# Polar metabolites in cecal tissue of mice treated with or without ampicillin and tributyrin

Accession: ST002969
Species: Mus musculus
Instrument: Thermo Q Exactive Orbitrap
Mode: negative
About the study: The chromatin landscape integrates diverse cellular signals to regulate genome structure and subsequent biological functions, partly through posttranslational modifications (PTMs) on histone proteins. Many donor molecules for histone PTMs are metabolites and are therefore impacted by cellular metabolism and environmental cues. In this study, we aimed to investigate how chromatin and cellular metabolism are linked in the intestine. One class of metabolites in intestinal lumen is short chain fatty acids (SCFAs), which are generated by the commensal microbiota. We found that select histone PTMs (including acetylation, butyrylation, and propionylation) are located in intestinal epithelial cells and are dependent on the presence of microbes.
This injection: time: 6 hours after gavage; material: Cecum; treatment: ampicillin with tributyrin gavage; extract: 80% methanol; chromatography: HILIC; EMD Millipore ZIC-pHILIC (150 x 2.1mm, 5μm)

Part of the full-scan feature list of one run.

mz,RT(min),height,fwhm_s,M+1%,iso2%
112.052,21.38,1.8e5,38,-,-
115.040,21.38,9.1e4,38,-,-
130.984,21.48,8.3e4,91,-,-
127.015,21.55,6.8e4,85,-,-
72.995,21.58,7.4e4,18,-,-
121.030,21.62,8.9e4,181,-,-
112.937,21.75,1.0e5,20,-,-
72.995,21.88,7.2e4,14,-,-
72.995,21.98,6.7e4,10,-,-
115.040,22.24,8.7e4,157,-,-
117.929,22.28,9.8e4,42,-,-
72.995,22.31,7.0e4,12,-,-
118.051,22.38,1.3e5,68,-,-
112.052,22.41,1.5e5,46,-,-
72.995,22.44,6.4e4,14,-,-
101.025,22.51,2.0e5,408,-,-
72.995,22.64,6.7e4,10,-,-
106.041,22.87,2.3e5,12,-,-
117.929,22.94,1.1e5,36,-,-
130.984,22.94,1.0e5,103,-,-
122.988,22.94,7.6e4,133,-,-
107.036,22.97,8.3e4,14,-,-
127.015,22.97,5.8e4,26,-,-
72.995,23.10,6.7e4,30,-,-
72.996,23.34,6.4e4,18,-,-
98.025,23.37,9.2e4,36,-,-
116.035,23.37,7.6e4,198,-,-
90.028,23.40,1.5e5,62,-,-
118.051,23.40,1.1e5,12,-,-
112.052,23.44,1.6e5,26,8,-
118.051,23.54,1.2e5,68,-,-
127.015,23.54,6.9e4,12,-,-
159.979,23.57,8.0e4,399,-,-
62.997,23.60,1.2e5,50,-,-
98.025,23.67,1.0e5,159,-,-
122.988,23.67,7.9e4,8,-,-
112.052,23.73,1.4e5,8,-,-
117.929,23.73,8.2e4,34,-,-
103.999,23.77,7.6e4,245,-,-
127.015,23.77,6.7e4,123,-,-
90.028,23.80,1.4e5,12,-,-
104.035,23.80,8.0e4,207,-,-
72.995,23.83,6.7e4,30,-,-
116.035,23.90,7.5e4,22,-,-
112.052,23.97,1.5e5,14,-,-
112.052,24.07,1.5e5,8,-,-
130.984,24.07,1.0e5,52,-,-
90.028,24.10,1.5e5,54,-,-
121.030,24.16,8.6e4,62,-,-
146.961,24.23,7.9e4,335,-,-
116.035,24.23,7.0e4,28,-,-
112.052,24.26,1.3e5,10,-,-
115.040,24.33,8.2e4,28,-,-
112.052,24.63,1.4e5,10,-,-
130.984,24.66,1.1e5,143,-,-
160.976,24.73,9.5e4,413,-,-
174.956,24.86,2.1e5,384,-,-
226.966,24.86,1.2e5,395,-,-
75.009,25.03,2.2e5,380,-,-
90.028,25.03,1.5e5,46,-,-
118.051,25.09,1.2e5,48,-,-
72.996,25.09,6.5e4,8,-,-
72.996,25.19,5.0e4,8,-,-
106.041,25.22,2.6e5,46,-,-
112.052,25.22,1.5e5,36,-,-
72.996,25.26,6.5e4,46,-,-
121.030,25.32,7.9e4,26,-,-
116.035,25.46,7.9e4,103,-,-
112.052,25.49,1.4e5,18,-,-
228.960,25.52,5.2e4,203,-,-
118.051,25.59,1.2e5,96,-,-
112.052,25.69,1.5e5,24,-,-
90.028,25.95,1.5e5,36,-,-
126.031,26.05,1.4e5,95,-,-
121.030,26.05,9.2e4,38,-,-
112.052,26.09,1.3e5,12,-,-
127.015,26.22,5.9e4,40,-,-
103.040,26.25,1.4e5,90,-,-
72.996,26.25,6.3e4,22,-,-
178.978,26.29,4.8e5,245,-,-
90.028,26.29,1.4e5,68,-,-
206.973,26.29,1.2e5,243,-,-
130.051,26.29,7.2e4,112,-,-
122.988,26.32,1.2e5,163,-,-
117.929,26.32,6.1e4,54,-,-
146.961,26.42,7.5e4,58,-,-
94.993,26.45,5.9e4,318,-,-
106.041,26.52,2.5e5,10,-,-
122.025,26.52,1.1e5,396,-,-
98.025,26.52,1.0e5,32,-,-
107.036,26.52,9.4e4,10,-,-
68.014,26.52,5.0e4,8,-,-
112.052,26.55,1.4e5,32,-,-
122.988,26.55,1.2e5,64,-,-
72.996,26.62,5.7e4,14,-,-
150.983,26.65,3.0e5,284,2,-
127.015,26.65,6.5e4,26,-,-
130.984,26.68,9.6e4,36,-,-
72.996,26.72,6.2e4,10,-,-
146.961,26.75,6.7e4,38,-,-
126.031,26.85,1.4e5,30,-,-
72.996,26.85,6.3e4,14,-,-
112.052,26.95,1.6e5,14,-,-
338.197,26.95,5.9e4,20,17,-
82.041,27.08,5.0e5,573,-,-
111.000,27.12,5.9e4,16,-,-
149.995,27.12,5.4e4,12,-,-
90.010,27.18,8.5e4,24,-,-
61.008,27.18,5.1e4,12,-,-
61.008,27.25,5.6e4,6,-,-
61.008,27.35,6.2e4,6,-,-
112.052,27.41,2.9e5,10,-,-
123.902,27.48,1.0e5,101,-,-
72.996,27.51,8.6e4,10,-,-
60.978,27.51,6.2e4,12,-,-
66.010,27.55,9.6e4,8,-,-
91.030,27.55,5.1e4,36,-,-
130.087,27.58,7.7e4,30,-,-
114.936,27.61,6.6e4,36,-,-
109.041,27.71,3.2e5,390,-,-
157.052,27.71,6.6e4,14,-,-
134.036,27.71,6.5e4,60,-,-
112.052,27.75,3.6e5,20,-,-
72.995,27.75,9.9e4,18,-,-
130.087,27.78,9.8e4,16,-,-
61.008,27.78,8.3e4,20,-,-
114.936,27.78,8.0e4,10,-,-
145.052,27.81,1.3e5,30,-,-
121.052,27.81,7.8e4,22,-,-
133.052,27.81,5.5e4,20,-,-
60.978,27.85,8.2e4,14,-,-
61.008,27.88,8.6e4,10,-,-
114.936,27.88,8.4e4,22,-,-
172.958,27.88,8.3e4,109,-,-
72.996,27.95,1.0e5,12,-,-
72.995,28.04,1.2e5,8,-,-
102.056,28.04,1.0e5,48,-,-
166.081,28.14,5.2e4,48,-,-
204.913,28.14,5.2e4,133,-,-
72.996,28.18,1.2e5,10,-,-
61.009,28.18,1.1e5,6,-,-
136.052,28.21,8.7e4,16,-,-
65.014,28.21,8.6e4,8,-,-
66.010,28.21,7.7e4,8,-,-
163.063,28.21,6.6e4,8,-,-
149.994,28.21,6.1e4,10,-,-
118.041,28.21,5.0e4,14,-,-
88.041,28.28,4.3e5,54,-,-
60.977,28.31,1.3e5,34,-,-
95.986,28.31,6.4e4,53,-,-
130.087,28.34,1.4e5,49,-,-
72.995,28.34,1.4e5,18,-,-
149.994,28.34,6.0e4,8,-,-
60.978,28.37,1.2e5,8,-,-
61.008,28.41,1.2e5,14,-,-
121.030,28.47,1.1e5,87,-,-
109.041,28.57,3.7e5,34,-,-
132.057,28.57,2.0e5,18,-,-
92.026,28.57,1.3e5,12,-,-
91.030,28.57,9.2e4,12,-,-
120.057,28.57,8.7e4,18,-,-
107.045,28.57,8.5e4,10,-,-
148.052,28.57,8.1e4,12,-,-
136.052,28.57,7.6e4,33,-,-
130.041,28.57,7.3e4,12,-,-
150.067,28.57,6.9e4,35,-,-
133.052,28.57,6.7e4,10,-,-
118.041,28.57,6.2e4,24,-,-
122.036,28.57,6.0e4,18,-,-
131.036,28.57,5.9e4,10,-,-
159.068,28.57,5.7e4,10,-,-
72.997,28.57,5.7e4,6,-,-
124.052,28.57,5.6e4,16,-,-
171.067,28.57,5.3e4,24,-,-
163.063,28.57,5.3e4,8,-,-
157.052,28.57,5.3e4,8,-,-
121.052,28.60,8.8e4,12,-,-
138.067,28.60,5.6e4,12,-,-
72.996,28.67,1.6e5,24,-,-
61.008,28.77,1.5e5,8,-,-
60.978,28.83,1.3e5,14,-,-
91.030,28.83,5.9e4,12,-,-
137.083,28.87,9.2e4,47,-,-
72.996,28.90,1.6e5,18,-,-
149.994,28.93,7.8e4,45,-,-
94.981,28.97,2.2e5,123,-,-
91.030,29.00,1.0e5,10,-,-
133.052,29.00,6.0e4,12,-,-
138.067,29.00,5.0e4,18,-,-
61.009,29.03,1.3e5,8,-,-
114.936,29.06,6.7e4,8,-,-
72.996,29.13,1.5e5,6,-,-
60.978,29.16,1.3e5,14,-,-
137.083,29.16,1.3e5,24,9,-
114.936,29.16,7.7e4,16,-,-
61.008,29.19,1.3e5,8,-,-
82.041,29.23,3.9e5,71,-,-
91.030,29.23,1.7e5,6,-,-
133.052,29.23,1.2e5,8,-,-
122.036,29.23,8.6e4,8,-,-
105.046,29.23,6.8e4,8,-,-
81.046,29.23,6.7e4,6,-,-
108.020,29.23,5.8e4,6,-,-
72.996,29.26,1.6e5,10,-,-
61.008,29.29,1.7e5,18,-,-
107.045,29.36,1.4e5,8,-,-
171.067,29.36,6.7e4,8,-,-
108.020,29.36,6.4e4,6,-,-
186.078,29.36,6.3e4,8,-,-
163.063,29.36,6.2e4,16,-,-
159.068,29.36,5.5e4,12,-,-
60.977,29.39,1.6e5,30,-,-
72.996,29.46,1.5e5,16,-,-
61.008,29.46,1.4e5,10,-,-
60.978,29.46,8.2e4,6,-,-
91.030,29.49,9.0e4,8,-,-
61.008,29.56,1.6e5,12,-,-
102.056,29.59,2.4e5,104,-,-
72.996,29.65,1.7e5,8,-,-
91.030,29.65,9.9e4,14,-,-
61.008,29.72,1.2e5,10,-,-
130.041,29.88,9.1e4,6,-,-
